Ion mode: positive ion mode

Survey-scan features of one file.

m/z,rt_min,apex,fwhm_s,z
656.588,15.36,2.0e1,11,-
591.247,15.37,7.2e1,6,-
508.270,15.37,6.8e1,5,-
574.537,15.37,3.6e1,4,-
512.515,15.37,3.5e1,8,-
652.660,15.37,3.4e1,4,-
532.485,15.37,3.0e1,9,-
786.489,15.38,4.2e1,4,-
608.613,15.38,4.0e1,3,-
658.620,15.38,2.8e1,5,-
563.527,15.38,2.6e1,3,-
603.561,15.38,2.5e1,7,-
552.544,15.39,6.2e1,13,-
660.634,15.39,3.6e1,6,-
586.519,15.39,3.3e1,5,-
498.494,15.39,3.0e1,11,-
577.545,15.39,2.6e1,17,-
485.294,15.39,2.1e1,5,-
145.955,15.40,5.6e1,31,-
702.696,15.40,2.1e1,5,-
522.499,15.41,4.7e1,28,-
317.281,15.41,4.3e1,2,-
702.666,15.41,2.2e1,5,-
670.624,15.41,2.0e1,8,-
634.626,15.42,4.6e1,7,1
662.652,15.42,3.5e1,15,-
537.508,15.42,2.7e1,4,-
511.493,15.42,2.2e1,7,-
733.441,15.42,8.2e1,9,1
775.458,15.42,4.5e1,4,1
551.527,15.42,2.8e1,8,-
575.528,15.42,2.8e1,5,-
146.982,15.42,2.6e1,4,-
675.647,15.42,2.0e1,9,-
538.522,15.43,6.2e1,8,-
142.988,15.43,4.5e1,22,-
554.558,15.44,5.2e1,17,-
620.608,15.44,5.2e1,13,-
551.537,15.44,3.0e1,6,-
651.668,15.44,2.2e1,4,-
546.500,15.45,3.5e1,12,1
614.568,15.45,3.3e1,6,-
563.534,15.45,2.7e1,6,-
576.544,15.46,5.5e1,21,-
560.506,15.46,3.8e1,4,-
494.463,15.46,3.8e1,10,-
628.571,15.46,3.3e1,6,-
581.582,15.46,3.3e1,5,-
609.607,15.46,3.1e1,13,-
471.327,15.46,3.1e1,5,-
535.500,15.46,2.7e1,16,-
586.532,15.46,2.3e1,6,-
927.235,15.46,2.2e1,8,-
590.550,15.47,5.5e1,4,-
616.579,15.47,3.4e1,9,-
603.552,15.47,2.7e1,6,-
601.429,15.47,2.5e1,4,-
887.518,15.47,2.4e1,4,-
644.604,15.47,3.2e1,7,-
567.565,15.47,3.1e1,11,-
471.239,15.47,2.9e1,5,-
605.588,15.47,2.4e1,6,-
729.414,15.48,7.2e1,6,-
531.262,15.48,3.8e1,28,-
565.543,15.48,3.7e1,11,-
674.653,15.48,3.6e1,5,-
101.010,15.48,3.2e1,7,-
537.520,15.48,3.2e1,12,-
607.586,15.48,3.2e1,6,-
539.544,15.48,3.0e1,5,-
734.437,15.48,2.9e1,3,-
611.627,15.48,2.5e1,7,-
383.270,15.49,3.2e1,3,-
529.250,15.49,3.1e1,6,-
644.612,15.49,3.0e1,4,1
523.503,15.49,2.4e1,5,-
334.307,15.50,8.3e1,5,1
608.602,15.50,4.9e1,8,-
553.553,15.50,3.3e1,4,-
678.673,15.50,3.0e1,14,-
579.561,15.50,2.6e1,5,-
423.301,15.51,8.5e1,4,-
606.592,15.51,6.6e1,18,-
463.298,15.51,3.9e1,3,-
531.273,15.51,3.6e1,7,-
649.646,15.51,3.1e1,4,-
505.245,15.51,3.1e1,6,-
524.506,15.52,5.2e1,14,-
636.632,15.52,4.8e1,5,-
610.612,15.52,4.7e1,5,-
676.662,15.52,3.2e1,7,-
617.580,15.52,3.0e1,4,-
690.676,15.52,2.9e1,14,-
589.549,15.52,2.8e1,8,-
482.469,15.52,2.2e1,8,-
550.527,15.53,6.7e1,22,-
660.640,15.53,4.4e1,5,-
650.648,15.53,4.4e1,14,-
658.619,15.53,3.2e1,5,1
594.579,15.53,6.0e1,4,-
